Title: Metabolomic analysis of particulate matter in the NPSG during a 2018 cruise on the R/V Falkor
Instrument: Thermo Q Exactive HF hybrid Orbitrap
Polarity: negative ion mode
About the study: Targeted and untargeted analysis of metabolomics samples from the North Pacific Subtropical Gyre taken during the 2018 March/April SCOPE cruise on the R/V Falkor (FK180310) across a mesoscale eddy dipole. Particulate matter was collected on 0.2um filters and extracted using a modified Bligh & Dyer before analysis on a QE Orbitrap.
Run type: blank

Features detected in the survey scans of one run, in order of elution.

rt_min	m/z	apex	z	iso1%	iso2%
5.60	68.013	5.9e5	-	-	-
5.60	111.055	4.5e5	-	-	-
5.60	122.035	4.5e5	-	-	-
5.60	110.035	4.2e5	-	-	-
5.60	65.997	4.1e5	-	-	-
5.60	95.024	3.8e5	-	-	-
5.60	138.066	3.4e5	-	-	-
5.60	135.055	1.7e5	-	-	-
5.60	123.019	1.1e5	-	-	-
5.60	104.024	1.0e5	-	-	-
5.60	127.050	9.4e4	-	-	-
5.61	134.035	7.7e5	-	-	-
5.61	171.067	7.3e5	-	-	-
5.61	133.051	6.3e5	-	-	-
5.61	147.067	5.9e5	-	-	-
5.61	186.078	5.7e5	-	-	-
5.61	159.067	5.5e5	-	-	-
5.61	175.062	5.0e5	-	-	-
5.61	162.066	4.5e5	-	-	-
5.61	146.071	4.4e5	-	-	-
5.61	172.062	4.0e5	-	-	-
5.61	173.082	3.9e5	-	-	-
5.61	189.078	3.4e5	-	-	-
5.61	161.046	3.3e5	-	-	-
5.61	144.056	3.3e5	-	-	-
5.61	187.062	3.2e5	-	-	-
5.61	90.009	3.2e5	-	-	-
5.61	146.035	3.0e5	-	-	-
5.61	225.089	3.0e5	-	-	-
5.61	201.077	3.0e5	-	-	-
5.61	198.078	2.8e5	-	-	-
5.61	149.046	2.8e5	-	-	-
5.61	121.040	2.7e5	-	-	-
5.61	133.040	2.6e5	-	-	-
5.61	116.024	2.4e5	-	-	-
5.61	216.089	2.3e5	-	-	-
5.61	108.056	2.3e5	-	-	-
5.61	200.094	2.3e5	-	-	-
5.61	119.024	2.1e5	-	-	-
5.61	184.062	2.1e5	-	-	-
5.61	89.013	2.0e5	-	-	-
5.61	137.035	1.9e5	-	-	-
5.61	160.051	1.9e5	-	-	-
5.61	162.078	1.7e5	-	-	-
5.63	273.098	1.7e5	-	-	-
5.63	227.201	1.3e5	-	-	-
5.63	239.140	1.2e5	-	-	-
5.66	60.967	2.3e5	-	-	-
5.66	191.093	1.5e5	-	-	-
5.66	61.004	1.3e5	-	-	-
5.66	245.140	8.9e4	-	-	-
5.67	291.145	2.3e5	-	-	-
5.67	271.119	1.5e5	-	-	-
5.69	278.133	1.3e5	-	-	-
5.70	61.009	1.9e5	-	-	-
5.70	61.036	1.7e5	-	-	-
5.70	238.948	1.3e5	-	-	-
5.70	198.956	1.0e5	-	-	-
5.72	113.060	1.4e5	-	-	-
5.72	60.979	1.3e5	-	-	-
5.72	155.999	1.1e5	-	-	-
5.72	275.150	9.7e4	-	-	-
5.75	134.035	3.8e5	-	-	-
5.76	60.870	6.0e5	-	-	-
5.76	61.027	2.4e5	-	-	-
5.76	227.342	2.0e5	-	-	-
5.76	227.129	1.3e5	-	-	-
5.76	263.114	9.5e4	-	-	-
5.78	61.114	6.2e5	-	-	-
5.80	60.958	1.6e5	-	-	-
5.80	96.008	1.4e5	-	-	-
5.80	97.040	1.1e5	-	-	-
5.80	164.046	9.9e4	-	-	-
5.80	123.901	9.7e4	-	-	-
5.83	60.870	6.2e5	-	-	-
5.83	227.201	9.2e4	-	-	-
5.84	301.129	1.0e5	-	-	-
5.86	287.114	1.2e5	-	-	-
5.86	331.177	9.1e4	-	-	-
5.86	233.191	9.0e4	-	-	-
5.87	114.935	3.9e5	-	-	-
5.87	157.015	1.3e5	-	-	-
5.90	131.035	6.5e5	-	-	-
5.90	130.040	6.3e5	-	-	-
5.90	121.051	6.3e5	-	-	-
5.90	148.051	5.6e5	-	-	-
5.90	133.051	5.3e5	-	-	-
5.90	118.040	5.3e5	-	-	-
5.90	134.035	5.2e5	-	-	-
5.90	157.051	5.1e5	-	-	-
5.90	163.062	4.5e5	-	-	-
5.90	159.066	3.8e5	-	-	-
5.90	175.062	3.4e5	-	-	-
5.90	162.066	3.4e5	-	-	-
5.90	146.071	3.2e5	-	-	-
5.90	213.089	2.4e5	-	-	-
5.90	90.009	2.2e5	-	-	-
5.90	216.089	2.2e5	-	-	-
5.90	133.040	2.0e5	-	-	-
5.90	119.060	1.7e5	-	-	-
